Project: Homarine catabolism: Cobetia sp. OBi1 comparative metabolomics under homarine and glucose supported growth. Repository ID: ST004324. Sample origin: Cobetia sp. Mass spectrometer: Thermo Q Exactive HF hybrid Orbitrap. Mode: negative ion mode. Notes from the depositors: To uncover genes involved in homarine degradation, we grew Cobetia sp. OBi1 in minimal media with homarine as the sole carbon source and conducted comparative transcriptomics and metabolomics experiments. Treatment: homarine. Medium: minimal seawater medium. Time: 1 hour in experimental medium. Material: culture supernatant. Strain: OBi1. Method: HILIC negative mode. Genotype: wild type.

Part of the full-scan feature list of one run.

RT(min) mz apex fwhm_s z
15.53 127.051 6.0e4 11 -
15.54 136.942 5.5e4 14 -
15.54 159.011 4.8e4 10 -
15.56 66.009 2.5e5 9 -
15.56 108.019 1.7e5 7 -
15.56 72.992 6.2e4 14 -
15.57 61.027 6.7e4 21 -
15.57 214.934 5.0e4 13 -
15.59 103.039 5.2e4 19 -
15.59 227.202 4.8e4 9 -
15.64 140.046 6.3e4 15 -
15.65 183.988 8.4e4 12 -
15.65 188.954 5.1e4 24 -
15.67 185.083 5.7e4 8 -
15.67 227.611 5.2e4 10 -
15.67 174.067 5.0e4 6 -
15.68 100.985 2.4e5 125 -
15.70 214.080 3.3e5 152 -
15.70 61.027 8.2e4 13 -
15.70 216.089 7.6e4 6 -
15.70 164.046 6.6e4 18 -
15.70 191.094 6.1e4 8 -
15.70 93.017 5.1e4 21 -
15.72 148.051 3.3e5 16 -
15.72 122.035 2.9e5 7 -
15.72 171.067 2.6e5 8 -
15.72 92.050 2.3e5 148 -
15.72 175.062 1.7e5 10 -
15.72 90.009 1.7e5 8 -
15.72 149.046 1.4e5 7 -
15.72 161.046 1.3e5 7 -
15.72 133.040 1.1e5 23 -
15.72 69.008 8.9e4 14 -
15.72 61.036 8.7e4 81 -
15.72 133.059 7.2e4 6 -
15.72 107.037 7.1e4 5 -
15.72 201.078 7.1e4 15 -
15.72 183.067 6.6e4 9 -
15.72 135.056 6.5e4 16 -
15.72 110.043 6.2e4 13 -
